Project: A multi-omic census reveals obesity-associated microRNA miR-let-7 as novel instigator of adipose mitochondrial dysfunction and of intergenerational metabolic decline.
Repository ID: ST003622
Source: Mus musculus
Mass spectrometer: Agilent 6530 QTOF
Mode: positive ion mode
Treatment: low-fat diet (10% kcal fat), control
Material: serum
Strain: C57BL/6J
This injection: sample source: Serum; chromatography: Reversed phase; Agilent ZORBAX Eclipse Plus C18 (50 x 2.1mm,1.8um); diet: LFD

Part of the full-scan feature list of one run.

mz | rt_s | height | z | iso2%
895.487 | 508 | 7.0e2 | - | -
293.175 | 509 | 3.9e3 | - | -
443.309 | 509 | 2.0e3 | - | -
1042.786 | 509 | 7.5e2 | - | -
645.470 | 509 | 7.2e2 | - | -
90.935 | 509 | 8.6e2 | - | -
422.325 | 509 | 1.9e3 | - | -
417.300 | 509 | 1.8e3 | - | -
943.999 | 509 | 1.3e3 | - | -
59.061 | 509 | 1.0e3 | - | -
722.500 | 509 | 7.7e2 | - | -
331.210 | 509 | 7.0e2 | - | -
122.095 | 510 | 1.2e3 | - | -
703.477 | 510 | 8.5e2 | - | -
391.285 | 510 | 1.6e3 | - | -
405.298 | 510 | 1.1e3 | - | -
974.813 | 510 | 8.4e2 | - | -
861.615 | 510 | 8.0e2 | - | -
678.475 | 510 | 7.3e2 | - | -
217.106 | 511 | 1.2e3 | - | -
147.984 | 511 | 9.6e2 | - | -
342.370 | 511 | 1.4e3 | - | -
770.855 | 511 | 1.0e3 | - | -
426.314 | 511 | 8.8e2 | - | -
766.534 | 511 | 8.4e2 | 1 | -
340.364 | 511 | 1.6e3 | - | -
480.237 | 511 | 1.3e3 | - | -
377.233 | 511 | 8.6e2 | - | -
352.340 | 511 | 8.2e2 | - | -
450.324 | 512 | 9.4e2 | - | -
473.270 | 512 | 9.3e2 | - | -
861.607 | 512 | 7.2e2 | - | -
217.103 | 512 | 1.2e3 | - | -
722.506 | 512 | 1.0e3 | - | -
664.459 | 512 | 8.8e2 | - | -
455.298 | 513 | 1.9e3 | - | -
294.178 | 513 | 1.0e3 | - | -
352.335 | 513 | 9.9e2 | - | -
601.440 | 513 | 8.2e2 | - | -
434.199 | 513 | 7.2e2 | - | -
501.165 | 513 | 9.8e2 | - | -
261.132 | 513 | 7.4e2 | - | -
447.347 | 514 | 2.2e3 | - | -
391.281 | 514 | 1.6e3 | 1 | -
899.432 | 514 | 1.3e3 | - | -
663.454 | 514 | 1.2e3 | - | -
242.926 | 514 | 9.8e2 | - | -
100.183 | 514 | 7.0e2 | - | -
145.985 | 514 | 2.2e3 | - | -
340.358 | 514 | 1.7e3 | - | -
915.412 | 514 | 8.1e2 | - | -
158.150 | 514 | 7.2e2 | - | -
271.186 | 514 | 1.9e3 | - | -
71.086 | 515 | 3.9e3 | 1 | -
57.071 | 515 | 1.3e3 | - | -
227.125 | 516 | 1.4e3 | - | -
122.093 | 516 | 1.2e3 | - | -
435.324 | 517 | 8.8e2 | - | -
459.281 | 517 | 7.5e2 | - | -
261.132 | 517 | 7.1e2 | - | -
455.302 | 518 | 1.8e3 | - | -
861.622 | 518 | 9.0e2 | - | -
900.453 | 518 | 8.2e2 | - | -
100.184 | 518 | 7.3e2 | - | -
257.302 | 518 | 8.0e2 | - | -
128.152 | 518 | 7.0e2 | - | -
663.451 | 519 | 1.1e3 | - | -
340.362 | 519 | 1.6e3 | - | -
147.982 | 519 | 1.2e3 | - | -
702.865 | 519 | 1.1e3 | - | -
810.565 | 519 | 7.9e2 | - | -
678.474 | 519 | 7.8e2 | - | -
906.825 | 519 | 6.9e2 | - | -
261.137 | 520 | 8.4e2 | - | -
443.308 | 520 | 1.6e3 | - | -
448.351 | 520 | 7.9e2 | - | -
810.550 | 521 | 9.7e2 | - | -
435.337 | 521 | 9.3e2 | - | -
894.494 | 521 | 7.9e2 | - | -
441.528 | 521 | 7.1e2 | - | -
135.003 | 521 | 8.2e2 | - | -
274.275 | 521 | 8.2e2 | - | -
997.693 | 522 | 1.1e3 | 1 | 58
480.233 | 522 | 1.3e3 | - | -
405.304 | 522 | 1.1e3 | - | -
121.170 | 522 | 7.1e2 | - | -
182.188 | 522 | 7.3e2 | - | -
64.082 | 523 | 9.8e2 | - | -
860.622 | 523 | 1.7e3 | - | -
273.167 | 523 | 7.9e2 | - | -
158.154 | 523 | 7.8e2 | - | -
145.078 | 523 | 1.8e3 | - | -
276.168 | 523 | 1.5e3 | - | -
150.029 | 523 | 8.4e2 | - | -
239.150 | 523 | 7.4e2 | - | -
383.204 | 524 | 1.3e3 | - | -
438.502 | 524 | 1.1e3 | 1 | -
352.341 | 524 | 8.7e2 | - | -
391.290 | 524 | 1.3e3 | - | -
408.367 | 525 | 9.4e2 | - | -
468.420 | 525 | 2.5e3 | - | -
458.278 | 525 | 1.5e3 | - | -
435.333 | 525 | 9.3e2 | - | -
448.348 | 525 | 8.6e2 | - | -
1042.787 | 525 | 7.5e2 | - | -
331.207 | 525 | 6.9e2 | - | -
121.141 | 525 | 1.2e3 | - | -
634.876 | 525 | 1.2e3 | - | -
294.181 | 525 | 1.1e3 | - | -
766.536 | 525 | 8.6e2 | 1 | -
100.184 | 525 | 7.4e2 | - | -
469.415 | 526 | 1.3e3 | - | -
195.121 | 526 | 9.8e2 | - | -
294.941 | 526 | 9.1e2 | - | -
128.152 | 526 | 7.0e2 | - | -
360.341 | 526 | 7.4e2 | - | -
122.094 | 527 | 1.3e3 | - | -
261.132 | 527 | 8.9e2 | - | -
298.346 | 527 | 7.5e2 | - | -
485.192 | 528 | 1.2e3 | - | -
294.937 | 528 | 1.1e3 | - | -
242.924 | 528 | 9.8e2 | - | -
997.689 | 528 | 9.2e2 | - | -
391.284 | 528 | 1.2e3 | - | -
770.846 | 528 | 7.7e2 | - | -
1013.655 | 528 | 7.4e2 | - | -
147.983 | 529 | 1.2e3 | - | -
598.629 | 529 | 7.9e2 | - | -
899.435 | 529 | 8.2e2 | - | -
100.156 | 530 | 1.4e3 | - | -
122.096 | 530 | 1.4e3 | - | -
340.358 | 530 | 1.9e3 | - | -
145.080 | 530 | 1.8e3 | - | -
480.231 | 530 | 9.8e2 | - | -
1013.676 | 530 | 8.5e2 | - | -
496.419 | 530 | 7.5e2 | - | -
229.270 | 531 | 8.7e2 | - | -
121.141 | 531 | 1.4e3 | - | -
217.103 | 531 | 1.2e3 | - | -
391.289 | 531 | 1.3e3 | - | -
766.524 | 532 | 8.8e2 | - | -
452.517 | 532 | 7.0e2 | - | -
229.273 | 532 | 7.7e2 | - | -
257.304 | 532 | 9.3e2 | - | -
242.928 | 532 | 8.3e2 | - | -
383.205 | 533 | 6.9e2 | - | -
150.026 | 533 | 1.1e3 | - | -
456.317 | 533 | 7.5e2 | - | -
422.325 | 533 | 1.7e3 | - | -
158.153 | 533 | 8.6e2 | - | -
100.183 | 533 | 8.0e2 | - | -
1013.662 | 533 | 7.1e2 | - | -
349.242 | 534 | 9.2e2 | - | -
426.307 | 534 | 7.9e2 | - | -
304.303 | 534 | 7.9e2 | - | -
906.828 | 534 | 7.5e2 | - | -
425.218 | 534 | 1.2e3 | - | -
403.232 | 534 | 1.0e3 | - | -
184.987 | 534 | 7.8e2 | - | -
458.285 | 534 | 1.5e3 | - | -
766.542 | 534 | 8.5e2 | 1 | -
332.331 | 534 | 7.2e2 | - | -
114.067 | 535 | 9.7e2 | - | -
434.199 | 535 | 8.9e2 | - | -
426.315 | 535 | 7.3e2 | - | -
672.527 | 535 | 1.0e3 | 1 | -
294.941 | 535 | 9.3e2 | - | -
997.701 | 535 | 7.8e2 | - | -
342.374 | 535 | 1.5e3 | - | -
722.507 | 535 | 1.1e3 | - | -
448.353 | 535 | 7.4e2 | - | -
405.300 | 536 | 1.5e3 | - | -
257.306 | 536 | 9.3e2 | - | -
406.303 | 536 | 6.9e2 | - | -
242.926 | 536 | 9.4e2 | - | -
294.181 | 536 | 8.5e2 | - | -
100.184 | 536 | 6.9e2 | - | -
943.991 | 537 | 1.7e3 | - | -
628.495 | 537 | 1.6e3 | 1 | -
702.861 | 537 | 1.1e3 | - | -
261.134 | 537 | 1.2e3 | - | -
257.302 | 537 | 7.7e2 | - | -
634.449 | 537 | 7.1e2 | - | -
455.308 | 537 | 2.5e3 | - | -
217.105 | 537 | 1.7e3 | - | -
458.279 | 537 | 1.6e3 | - | -
271.154 | 537 | 7.3e2 | - | -
485.196 | 538 | 1.4e3 | - | -
459.283 | 538 | 8.3e2 | - | -
585.476 | 538 | 7.6e2 | - | -
1013.676 | 538 | 7.5e2 | - | -
443.306 | 538 | 1.7e3 | - | -
150.027 | 538 | 1.2e3 | - | -
702.867 | 538 | 9.9e2 | - | -
485.189 | 538 | 1.3e3 | - | -
770.852 | 538 | 8.6e2 | - | -
999.695 | 538 | 8.5e2 | - | -
456.309 | 538 | 8.4e2 | - | -
861.607 | 538 | 7.4e2 | - | -
997.685 | 538 | 7.3e2 | - | -
